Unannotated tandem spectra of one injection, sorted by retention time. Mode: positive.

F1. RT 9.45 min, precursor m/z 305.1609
* 196.0786=40
* 212.2392=43
* 305.1621=100

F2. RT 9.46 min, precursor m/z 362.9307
* 90.9735=11
* 141.0745=12
* 156.9551=46
* 158.9619=100
* 197.0245=21
* 226.9414=36
* 230.0692=41
* 240.0504=45
* 283.8813=26
* 300.8968=35
* 350.1870=13
* 361.2795=29

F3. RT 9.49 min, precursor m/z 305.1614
* 91.0551=42
* 158.2018=5
* 178.9678=63
* 212.2366=100
* 243.0972=28
* 280.8448=20
* 285.7925=20

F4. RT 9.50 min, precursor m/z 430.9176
* 90.9756=21
* 140.9634=18
* 158.9662=100
* 159.1494=6
* 166.0672=21
* 176.9845=20
* 204.9326=17
* 221.1948=18
* 226.9508=33
* 273.8350=16
* 274.8932=23
* 278.8970=7
* 282.8796=17
* 300.8843=19
* 311.2847=21
* 311.3128=13
* 322.8681=20
* 333.2357=20
* 336.4186=14
* 339.2206=13
* 371.1734=18
* 429.3221=17

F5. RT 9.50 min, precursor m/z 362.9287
* 90.9792=33
* 158.9645=100
* 184.0812=38
* 191.0669=33
* 226.9444=21
* 227.9527=33
* 300.8881=30
* 346.2245=29
* 361.2296=22

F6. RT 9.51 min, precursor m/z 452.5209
* 135.0116=11
* 136.1146=15
* 164.9395=12
* 200.9633=11
* 202.8155=5
* 217.9626=8
* 228.2625=10
* 230.0581=12
* 242.2849=10
* 314.1248=10
* 317.2188=8
* 323.8568=13
* 332.1177=9
* 332.3209=6
* 335.2078=10
* 383.3028=12
* 386.0117=4
* 418.3580=7
* 426.4568=10
* 449.6941=7
* 452.5199=100

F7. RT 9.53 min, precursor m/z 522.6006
* 98.8871=4
* 120.9935=18
* 158.9612=34
* 180.8980=20
* 184.8894=16
* 231.0916=15
* 265.9004=13
* 269.1360=14
* 270.3192=16
* 294.9523=24
* 302.8972=17
* 385.1793=9
* 402.2537=9
* 415.2498=14
* 442.3932=8
* 480.5226=13
* 488.3609=13
* 517.3985=5
* 520.5631=12
* 522.6035=100

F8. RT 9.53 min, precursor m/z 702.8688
* 158.9685=20
* 184.0749=100
* 185.0798=17
* 226.9526=100
* 266.2899=9
* 284.2839=11
* 294.9454=10
* 319.1642=11
* 362.9291=21
* 364.2658=15
* 365.2617=11
* 404.9164=10
* 408.8909=11
* 419.2622=10
* 494.4933=11
* 513.1204=11
* 548.8261=10
* 558.1059=9
* 570.3876=11
* 627.5190=10
* 641.4774=10
* 643.4427=10

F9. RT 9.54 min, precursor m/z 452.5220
* 136.9308=7
* 181.0131=7
* 190.8496=3
* 204.9269=8
* 210.0872=5
* 231.9335=9
* 242.2849=2
* 272.1120=1
* 282.8796=5
* 346.8914=3
* 413.2568=8
* 448.3151=2
* 449.1625=4
* 452.5200=100

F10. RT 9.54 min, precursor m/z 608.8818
* 129.9902=18
* 135.0060=27
* 200.9529=100
* 226.9525=16
* 239.0924=21
* 256.2600=20
* 266.9041=18
* 270.9800=18
* 282.0501=17
* 283.2715=18
* 330.8893=20
* 336.9301=27
* 337.9315=15
* 426.9090=22
* 431.8536=18
* 493.3655=16
* 494.2765=18
* 569.4374=17
* 586.7543=20
* 606.4190=26
* 606.4802=17
* 607.3383=16

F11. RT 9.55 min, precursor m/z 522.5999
* 140.9587=9
* 200.9492=12
* 224.0098=10
* 265.1480=6
* 268.0890=6
* 291.1637=8
* 322.8798=7
* 344.8557=6
* 365.2046=9
* 365.9200=7
* 385.2535=9
* 447.2665=8
* 452.2511=10
* 456.3190=9
* 465.2519=6
* 467.2889=8
* 479.3080=7
* 481.0655=7
* 506.9000=7
* 519.3651=7
* 520.3860=9
* 522.5982=100

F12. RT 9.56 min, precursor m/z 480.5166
* 139.1546=10
* 140.9564=13
* 142.9410=14
* 162.9556=14
* 164.9534=13
* 206.8945=13
* 222.9101=14
* 230.9283=12
* 240.9269=12
* 256.2727=10
* 284.2939=12
* 304.8539=12
* 343.1319=14
* 358.1497=10
* 362.8579=10
* 407.2426=16
* 413.2770=12
* 440.8374=17
* 441.3018=15
* 463.2236=11
* 474.7950=14
* 480.5190=100

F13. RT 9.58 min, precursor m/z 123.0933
* 103.0526=36
* 105.0706=23
* 106.0662=100
* 107.0716=70
* 120.0845=26

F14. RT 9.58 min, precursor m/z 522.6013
* 185.8921=10
* 239.9610=8
* 270.3323=7
* 277.1118=8
* 289.2549=12
* 296.3313=10
* 300.9157=11
* 307.1655=7
* 319.0647=9
* 322.8690=10
* 352.9260=8
* 390.8580=9
* 395.2750=10
* 407.2546=9
* 439.1800=7
* 447.2791=8
* 476.3845=12
* 480.5244=12
* 504.7872=10
* 519.3333=10
* 520.2998=8
* 522.5989=100

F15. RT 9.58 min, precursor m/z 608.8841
* 150.1270=37
* 200.9531=65
* 226.9547=54
* 267.7437=19
* 270.9832=44
* 287.1601=20
* 309.1849=21
* 336.8385=30
* 336.9341=100
* 404.9150=42
* 405.9263=20
* 427.1517=27
* 472.8898=19
* 510.5494=29
* 543.4403=20
* 587.7816=21
* 590.7963=20
* 606.2254=20
* 606.4067=25
* 606.4705=27
* 606.8724=21
* 607.3752=24

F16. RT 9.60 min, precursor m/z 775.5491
* 120.9663=11
* 145.9933=7
* 158.9637=10
* 164.0103=23
* 177.1608=7
* 184.0736=100
* 185.0793=15
* 226.9576=15
* 361.2745=29
* 387.2995=15
* 388.2993=10
* 594.2698=8
* 632.5305=9
* 633.5168=7
* 729.5010=16
* 731.5001=21
* 732.5090=17
* 733.5129=8
* 771.6324=8
* 772.5191=15
* 772.6131=13
* 775.5431=19

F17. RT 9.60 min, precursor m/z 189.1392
* 108.9014=20
* 124.0090=22
* 128.9621=14
* 133.0784=27
* 134.0980=100
* 135.0995=21
* 135.9498=9
* 145.0857=17
* 145.1121=6
* 149.1193=52
* 150.1220=12
* 159.0919=30
* 173.1060=10
* 174.1182=24

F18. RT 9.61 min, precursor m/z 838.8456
* 158.9641=39
* 184.0764=34
* 208.0096=27
* 226.9527=100
* 294.9454=41
* 361.1729=28
* 362.9256=97
* 423.3144=29
* 430.9191=71
* 498.9030=37
* 583.0097=30
* 590.7974=30
* 608.7614=28
* 660.7726=30
* 687.5490=27
* 712.5230=36
* 717.7760=36
* 773.5519=33
* 776.5901=34
* 835.6699=63
* 836.6282=28
* 836.6827=43

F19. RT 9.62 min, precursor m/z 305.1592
* 91.0537=94
* 212.2330=31
* 305.1581=100

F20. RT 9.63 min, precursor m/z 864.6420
* 135.0082=27
* 141.1644=21
* 217.0439=18
* 226.9523=34
* 385.8592=19
* 437.1970=20
* 476.9102=17
* 522.5305=34
* 540.5390=100
* 541.5405=20
* 561.5387=31
* 587.5162=17
* 605.9265=20
* 613.8691=18
* 706.7838=21
* 709.7844=18
* 772.7164=17
* 794.5211=37
* 795.6107=26
* 796.2613=17
* 796.6266=23
* 806.5847=18

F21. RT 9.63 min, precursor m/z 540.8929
* 129.9857=25
* 132.9912=24
* 135.0050=47
* 150.1294=24
* 158.9662=18
* 200.9537=100
* 218.9716=19
* 220.9048=21
* 226.9551=36
* 253.1473=14
* 322.8619=23
* 349.2938=15
* 362.9338=19
* 362.9641=22
* 389.8099=18
* 390.8794=18
* 393.1807=14
* 497.2677=15
* 505.8073=21
* 510.3381=20
* 538.2657=17
* 538.5847=33

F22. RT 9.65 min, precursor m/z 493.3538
* 109.0988=31
* 126.0206=36
* 127.1145=67
* 158.9662=25
* 162.0448=51
* 216.9413=42
* 218.9216=32
* 222.9089=29
* 240.9182=68
* 242.2880=29
* 242.9173=25
* 327.2554=100
* 328.2603=34
* 329.2983=30
* 330.8821=31
* 349.2417=56
* 350.2411=31
* 357.1372=35
* 379.1605=29
* 433.2610=38
* 453.4030=39
* 490.5404=32

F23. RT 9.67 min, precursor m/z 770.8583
* 135.0093=6
* 145.9993=5
* 164.0087=21
* 184.0744=100
* 185.0781=7
* 186.1220=6
* 226.9521=32
* 243.2183=6
* 294.9359=6
* 362.9314=11
* 366.9143=6
* 430.9160=16
* 431.9156=6
* 434.8864=5
* 499.9029=5
* 628.5325=7
* 631.5158=7
* 633.5324=5
* 709.5269=11
* 711.5333=7
* 729.4739=5
* 768.5881=14

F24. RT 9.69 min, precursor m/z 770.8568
* 120.9650=7
* 122.1059=7
* 150.1322=7
* 164.0095=8
* 184.0739=100
* 185.0729=7
* 195.0155=8
* 200.9548=7
* 226.9532=38
* 294.9369=7
* 294.9673=8
* 362.9293=22
* 363.9354=7
* 380.3589=7
* 430.9148=9
* 431.9281=7
* 709.5121=9
* 729.4752=15
* 730.5049=13
* 731.5051=16
* 766.8358=9
* 768.5988=8

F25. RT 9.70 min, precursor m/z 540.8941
* 129.9925=41
* 133.9822=20
* 135.0116=20
* 158.9649=79
* 188.1156=21
* 200.9533=100
* 220.9374=18
* 222.9090=21
* 240.9269=17
* 247.0885=15
* 254.2917=21
* 255.1143=14
* 322.8713=18
* 330.8929=17
* 337.1966=14
* 405.1207=16
* 420.8734=17
* 426.8432=18
* 483.5306=14
* 537.6149=14
* 538.3812=18
* 539.2959=16

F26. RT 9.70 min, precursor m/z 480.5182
* 135.0070=10
* 164.9381=9
* 182.9461=8
* 208.9550=6
* 217.0909=9
* 228.2294=6
* 240.9115=9
* 252.1350=7
* 256.2727=7
* 270.2832=11
* 276.9366=8
* 285.3049=11
* 293.1742=10
* 303.2332=7
* 311.1794=7
* 325.1726=11
* 343.2204=7
* 447.9738=6
* 464.2351=7
* 464.5260=7
* 478.5371=6
* 480.5167=100

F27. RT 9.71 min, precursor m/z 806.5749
* 146.9803=63
* 147.1136=38
* 184.0748=42
* 226.9551=55
* 265.9685=27
* 361.2787=46
* 388.2751=28
* 396.9426=27
* 417.3044=26
* 510.1358=26
* 521.3853=43
* 623.5065=71
* 625.5280=42
* 703.8901=28
* 738.5590=30
* 745.5029=31
* 747.4982=43
* 748.5048=73
* 749.5135=60
* 751.5385=34
* 803.5806=27
* 806.5732=100

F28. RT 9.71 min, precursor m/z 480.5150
* 140.9610=16
* 162.9429=9
* 217.1114=13
* 229.2377=13
* 243.2835=16
* 256.2791=14
* 277.1350=8
* 279.0101=3
* 284.3040=21
* 284.3376=7
* 301.1471=9
* 309.1429=13
* 322.8745=12
* 330.8785=7
* 362.1607=8
* 371.1640=12
* 372.1671=17
* 415.2660=13
* 459.3297=9
* 477.3362=11
* 478.5501=13
* 480.5183=100

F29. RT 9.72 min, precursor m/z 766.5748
* 158.9660=9
* 164.0141=11
* 174.9543=9
* 184.0738=100
* 185.0784=10
* 217.0909=8
* 226.9523=35
* 288.9267=9
* 351.1784=9
* 355.8896=8
* 362.9343=10
* 389.2993=8
* 421.2246=8
* 430.9163=18
* 606.9370=11
* 640.4324=8
* 697.5240=12
* 705.4964=9
* 707.4981=8
* 709.5289=10
* 710.5280=11
* 766.5659=10

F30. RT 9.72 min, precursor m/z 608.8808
* 158.9596=13
* 195.0933=15
* 200.9529=100
* 226.9543=25
* 227.9453=12
* 266.0887=15
* 268.9443=25
* 270.9802=34
* 295.1608=13
* 298.8995=12
* 336.9326=19
* 351.1859=13
* 362.9452=14
* 377.2678=10
* 380.6811=10
* 417.3166=11
* 420.8530=13
* 446.9256=10
* 471.3330=11
* 502.3310=12
* 513.0618=13
* 606.4444=14

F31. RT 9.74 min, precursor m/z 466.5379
* 135.0047=11
* 158.9637=4
* 162.9403=5
* 214.2471=5
* 226.9504=6
* 240.0751=6
* 242.2787=4
* 243.2877=7
* 249.1387=8
* 259.0969=6
* 261.1544=5
* 270.3159=6
* 329.2406=5
* 332.0633=4
* 392.8493=5
* 458.8606=4
* 463.3050=3
* 463.6564=3
* 466.5372=100

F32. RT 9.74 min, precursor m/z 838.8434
* 184.0792=28
* 200.9859=15
* 226.9552=40
* 294.9400=16
* 339.2919=15
* 362.9273=100
* 363.9353=21
* 430.9166=60
* 566.8189=15
* 566.8934=19
* 624.8746=15
* 651.5381=20
* 652.5923=15
* 658.8045=15
* 706.7601=18
* 776.6052=24
* 777.6149=16
* 782.5790=15
* 823.6400=15
* 835.5275=17
* 835.6754=19
* 836.6755=24

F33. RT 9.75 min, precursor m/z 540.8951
* 129.9881=28
* 135.0042=20
* 146.9809=27
* 158.9655=22
* 194.9849=35
* 197.9810=19
* 200.9530=100
* 201.9576=27
* 226.9504=24
* 289.1094=20
* 332.8871=28
* 335.1531=27
* 355.9084=22
* 363.2561=20
* 371.1734=36
* 392.8532=23
* 410.8289=20
* 502.4692=28
* 538.3397=19
* 538.6028=24
* 538.6490=20
* 539.2682=20

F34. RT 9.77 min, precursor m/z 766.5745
* 184.0748=100
* 185.0787=11
* 200.9539=17
* 226.9547=24
* 281.9465=11
* 362.9283=18
* 363.3092=14
* 379.2806=11
* 427.2298=11
* 430.9029=9
* 458.8478=9
* 480.5244=11
* 526.3218=12
* 531.8530=9
* 585.5545=9
* 605.2556=11
* 627.5508=9
* 639.4545=10
* 681.4205=11
* 697.5294=17
* 709.5026=14
* 758.8051=10

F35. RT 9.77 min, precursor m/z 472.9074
* 123.0446=12
* 129.9902=14
* 132.9889=9
* 135.0000=22
* 158.9612=11
* 172.1176=10
* 200.9541=100
* 212.0910=13
* 242.9142=9
* 245.0779=13
* 265.9588=10
* 266.9626=11
* 270.9754=25
* 271.0002=17
* 283.1140=11
* 337.1271=12
* 348.8922=15
* 385.1558=12
* 399.4326=9
* 470.3441=13
* 471.3218=14
* 471.3503=21

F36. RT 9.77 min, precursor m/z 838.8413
* 158.9675=37
* 184.0713=36
* 198.0903=23
* 216.9296=20
* 226.9540=100
* 294.9335=20
* 362.9294=80
* 363.9316=31
* 369.8938=25
* 430.9167=81
* 431.9115=20
* 498.9015=23
* 499.1734=21
* 564.8921=20
* 637.2834=22
* 637.3839=20
* 651.5629=22
* 735.5441=23
* 767.5744=21
* 768.5933=22
* 770.5197=22
* 836.6706=28

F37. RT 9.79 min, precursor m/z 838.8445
* 90.9792=22
* 117.0571=22
* 129.9879=21
* 158.9637=21
* 184.0758=46
* 226.9546=65
* 294.9420=26
* 362.9256=53
* 430.9139=100
* 476.8711=24
* 498.9111=61
* 524.8356=26
* 566.8777=30
* 589.8050=21
* 654.5460=19
* 658.0589=22
* 681.7790=28
* 748.4736=31
* 768.5829=28
* 770.5121=27
* 835.5272=27
* 836.5855=35

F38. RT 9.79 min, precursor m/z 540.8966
* 135.0000=28
* 158.9637=14
* 174.9412=12
* 200.9547=100
* 237.1085=11
* 251.1185=20
* 254.0379=14
* 265.9608=16
* 284.2872=14
* 315.0284=12
* 336.9287=24
* 368.8305=12
* 371.1389=11
* 395.1998=12
* 407.3068=19
* 420.8857=17
* 493.8607=17
* 497.2721=12
* 501.3501=12
* 502.5272=12
* 538.2565=13
* 538.5983=11

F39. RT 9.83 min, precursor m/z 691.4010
* 125.0039=19
* 200.9557=43
* 216.9271=18
* 218.9068=18
* 226.9501=78
* 227.9529=17
* 298.9167=19
* 311.2987=17
* 352.9009=18
* 376.8968=23
* 398.8701=19
* 398.9117=17
* 404.9157=19
* 437.1637=22
* 464.8056=23
* 466.5387=40
* 501.8181=21
* 510.3201=20
* 516.8011=21
* 601.6622=23
* 689.5208=22
* 691.4026=100

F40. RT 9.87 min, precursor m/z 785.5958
* 125.0028=10
* 146.9820=10
* 164.0167=7
* 184.0750=100
* 185.0754=13
* 226.9494=10
* 310.9301=6
* 337.2742=10
* 362.9294=8
* 375.9315=7
* 575.4848=7
* 591.3769=7
* 602.8555=11
* 646.6017=6
* 722.5711=7
* 724.5082=8
* 725.5335=6
* 729.4937=9
* 782.5848=12
* 783.1889=6
* 783.2411=7
* 785.6009=18

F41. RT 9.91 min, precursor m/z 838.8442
* 180.1413=21
* 184.0677=20
* 208.0014=23
* 226.9515=37
* 270.9839=24
* 294.9375=35
* 359.2012=20
* 362.9282=100
* 363.9202=28
* 430.9181=97
* 456.8293=19
* 498.9039=29
* 635.9326=18
* 653.6199=22
* 711.5565=18
* 770.5036=21
* 772.5273=29
* 776.5845=23
* 777.6000=26
* 808.5850=18
* 835.6642=32
* 836.6234=32

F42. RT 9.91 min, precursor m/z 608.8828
* 158.9648=11
* 200.9534=100
* 217.9538=8
* 226.9554=10
* 242.9421=9
* 249.1544=10
* 270.9800=16
* 283.2613=9
* 284.2973=8
* 336.9258=9
* 361.2750=8
* 371.1657=8
* 381.2871=8
* 436.8683=8
* 471.3503=13
* 487.4201=15
* 491.4047=10
* 557.8474=10
* 590.6367=9
* 591.6141=7
* 606.3675=12
* 606.7057=8

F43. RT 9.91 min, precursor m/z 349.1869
* 140.9564=17
* 282.8796=15
* 305.1667=15
* 347.2473=10
* 349.1872=100

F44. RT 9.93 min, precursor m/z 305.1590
* 91.0529=45
* 170.1883=36
* 173.1112=34
* 212.2363=100
* 257.2262=21
* 305.1606=80

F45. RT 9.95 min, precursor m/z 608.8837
* 129.9902=11
* 135.0047=27
* 150.1367=16
* 200.9532=100
* 201.1157=15
* 201.9463=17
* 204.0589=17
* 226.9530=27
* 231.9335=11
* 249.1607=11
* 264.2640=10
* 265.9653=11
* 270.9795=11
* 334.9601=14
* 336.9313=30
* 356.0699=11
* 385.2339=13
* 408.9070=11
* 490.4125=13
* 542.3784=12
* 565.3557=10
* 606.3920=11

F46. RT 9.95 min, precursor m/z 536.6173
* 129.9879=24
* 150.1319=24
* 158.9681=20
* 197.9786=18
* 200.9577=18
* 202.9601=18
* 227.0973=24
* 237.1116=23
* 258.0888=12
* 262.9263=15
* 265.9685=19
* 284.2906=14
* 285.3049=12
* 292.1596=19
* 310.9196=15
* 330.2525=12
* 405.1968=14
* 416.8735=18
* 451.8068=11
* 459.8331=11
* 490.5051=15
* 536.6173=100

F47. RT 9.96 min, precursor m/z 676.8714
* 95.0869=35
* 134.0237=30
* 135.0052=26
* 160.9673=20
* 168.1434=20
* 184.0731=45
* 185.0735=20
* 200.9539=83
* 202.9856=21
* 206.0623=27
* 227.9559=19
* 265.9640=51
* 268.9597=23
* 276.2180=19
* 336.9309=100
* 413.2730=25
* 424.8678=22
* 429.8088=26
* 466.5277=33
* 575.4944=20
* 613.5684=20
* 618.2209=22

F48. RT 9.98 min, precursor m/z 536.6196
* 129.9859=94
* 150.1221=30
* 158.9662=45
* 197.9754=51
* 200.9548=100
* 230.9313=86
* 237.1177=28
* 264.2705=51
* 265.9693=46
* 270.3225=52
* 282.2774=38
* 282.3175=41
* 284.3342=45
* 343.2499=41
* 366.9105=36
* 369.2014=33
* 399.2179=41
* 461.4520=51
* 477.2362=17
* 489.3025=18
* 533.4698=36
* 533.5710=25

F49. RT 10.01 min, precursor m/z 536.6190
* 90.9792=19
* 129.9902=18
* 149.0997=19
* 150.1290=17
* 158.9674=19
* 191.0669=17
* 200.9577=45
* 204.9554=19
* 209.0701=19
* 237.1177=18
* 242.9111=14
* 282.2808=17
* 286.3143=14
* 308.9260=15
* 309.1709=15
* 330.8929=13
* 343.0619=15
* 362.8618=19
* 421.3267=15
* 445.3156=15
* 533.3457=14
* 536.6138=100

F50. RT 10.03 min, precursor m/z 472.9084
* 102.0891=21
* 129.9925=30
* 132.9682=35
* 132.9866=21
* 135.0024=30
* 164.9228=23
* 172.1138=28
* 173.1165=28
* 200.9539=100
* 205.0522=22
* 210.1939=24
* 221.9769=26
* 226.9525=18
* 270.9904=24
* 312.8879=28
* 330.1765=24
* 330.8857=29
* 406.3394=27
* 466.8631=17
* 470.3355=16
* 471.3337=22
* 471.3935=23

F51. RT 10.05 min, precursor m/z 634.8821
* 123.0424=9
* 158.9657=34
* 159.9771=11
* 200.9520=19
* 226.9528=100
* 227.9592=21
* 272.9202=8
* 294.9395=15
* 295.0240=8
* 299.1369=10
* 324.3584=8
* 341.3058=8
* 366.9258=8
* 378.9203=8
* 382.8704=14
* 383.3184=10
* 446.8372=8
* 479.3036=10
* 521.7626=8
* 631.5438=8
* 632.4393=9
* 633.2755=10

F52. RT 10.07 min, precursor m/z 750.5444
* 120.9673=26
* 164.0112=66
* 184.0731=88
* 226.9509=23
* 276.9428=19
* 307.3030=27
* 361.2778=100
* 362.2778=28
* 387.2914=26
* 388.2910=19
* 606.5570=27
* 608.5237=23
* 611.5469=41
* 705.4854=29
* 706.4925=52
* 707.5015=49
* 708.5229=20
* 709.4239=26
* 710.3896=23
* 747.5173=23
* 748.5186=55
* 750.5434=21

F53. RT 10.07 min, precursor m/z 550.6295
* 226.9518=33
* 263.2007=19
* 271.1084=16
* 277.9440=18
* 280.9648=14
* 283.3183=17
* 294.9489=18
* 298.9179=24
* 308.9050=16
* 313.1853=26
* 314.1848=14
* 345.0849=17
* 345.2106=18
* 366.8990=19
* 366.9258=22
* 376.2480=14
* 482.2711=19
* 492.5436=17
* 545.2372=14
* 548.3180=18
* 548.3646=23
* 550.6264=100

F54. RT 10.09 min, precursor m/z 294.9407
* 67.0392=42
* 90.9773=100
* 92.9795=33
* 158.9669=45
* 231.0977=4
* 249.0758=12
* 254.2917=33
* 293.1980=22

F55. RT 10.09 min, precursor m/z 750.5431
* 164.0087=57
* 184.0743=85
* 185.0735=22
* 197.9698=22
* 226.9487=39
* 261.2574=23
* 280.2714=23
* 359.2541=30
* 361.2755=100
* 362.2692=30
* 607.5055=29
* 611.5403=63
* 667.2444=24
* 705.4887=35
* 708.5135=30
* 709.3790=38
* 710.4038=23
* 746.5095=32
* 747.5100=69
* 747.6373=22
* 748.5229=47
* 750.5475=66

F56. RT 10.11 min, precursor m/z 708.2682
* 158.9662=18
* 216.9207=15
* 226.9512=44
* 281.1750=17
* 340.2942=24
* 341.2943=20
* 379.9190=16
* 381.3027=21
* 385.3043=21
* 398.8815=18
* 515.3408=20
* 531.7062=18
* 571.7954=18
* 623.5271=16
* 638.9927=15
* 650.8597=15
* 667.2389=100
* 668.2471=63
* 669.2425=60
* 670.2694=17
* 687.7525=18
* 705.3534=16

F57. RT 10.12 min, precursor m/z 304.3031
* 122.0949=65
* 203.1473=68
* 212.2387=78
* 213.2451=56
* 288.1660=71
* 302.1668=86
* 304.3029=100

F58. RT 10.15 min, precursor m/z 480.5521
* 162.9427=11
* 191.0669=9
* 233.9199=15
* 240.9300=10
* 240.9856=11
* 241.1185=13
* 243.3021=13
* 269.3058=10
* 270.3094=13
* 305.1667=12
* 320.8660=9
* 321.1833=10
* 322.8655=11
* 342.2919=10
* 343.1333=10
* 365.1688=17
* 367.2117=12
* 388.2515=11
* 411.3252=11
* 449.7659=13
* 478.5253=13
* 480.5538=100

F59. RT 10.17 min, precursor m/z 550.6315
* 106.9496=13
* 158.9612=23
* 167.0690=12
* 226.9464=12
* 243.9420=14
* 249.1607=11
* 272.0398=13
* 289.2109=14
* 336.9262=12
* 364.2924=11
* 366.9105=20
* 414.2851=11
* 418.4476=13
* 432.4411=15
* 438.7755=12
* 489.8354=11
* 519.3152=13
* 548.3460=11
* 548.4066=11
* 548.8727=11
* 549.0338=11
* 550.6335=100

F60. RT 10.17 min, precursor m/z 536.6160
* 129.9899=33
* 158.9612=13
* 221.1564=9
* 226.9566=30
* 237.1147=13
* 238.2561=15
* 240.1521=17
* 265.9667=22
* 270.3142=14
* 323.2196=11
* 325.0613=14
* 330.8929=9
* 331.1283=9
* 338.8505=11
* 376.9702=10
* 479.2426=9
* 497.3076=10
* 497.8581=17
* 504.3268=17
* 519.5828=12
* 533.3825=13
* 536.6219=100

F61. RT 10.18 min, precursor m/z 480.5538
* 96.0773=7
* 133.0578=6
* 158.9690=3
* 230.0551=7
* 240.9176=6
* 244.8910=8
* 257.3060=5
* 270.3061=10
* 277.1648=7
* 296.9209=7
* 320.9730=10
* 323.9857=7
* 328.1833=5
* 329.1106=7
* 346.8395=7
* 430.1348=4
* 436.2570=4
* 441.2721=7
* 477.2710=7
* 480.5563=100

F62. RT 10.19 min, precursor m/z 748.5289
* 164.0108=79
* 171.1243=25
* 184.0739=100
* 200.9510=42
* 226.9528=65
* 307.3120=28
* 336.9273=63
* 340.3028=26
* 357.1447=25
* 392.3152=30
* 404.9107=37
* 566.6057=25
* 587.5504=41
* 604.5997=25
* 605.5545=54
* 703.5092=26
* 705.4909=70
* 706.4809=34
* 707.5134=38
* 709.3672=29
* 746.5142=68
* 746.8608=29

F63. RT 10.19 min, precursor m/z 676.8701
* 129.9879=18
* 158.9687=31
* 160.0395=18
* 184.0738=29
* 193.1302=29
* 200.9550=100
* 226.9541=49
* 265.9848=18
* 266.9399=16
* 298.9236=18
* 336.9308=21
* 389.3228=17
* 398.1926=17
* 425.8652=15
* 433.8950=17
* 475.8416=15
* 526.8665=15
* 533.3090=15
* 538.8569=17
* 540.2993=20
* 588.4621=16
* 598.8195=16

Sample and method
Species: Homo sapiens
Mass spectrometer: maXis
Clinical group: cystic fibrosis
Material: sputum
Extract: ethyl acetate then methanol
Method: maXis qTOF, positive mode
Study: 4y longitudinal
Tags: cystic fibrosis, sputum
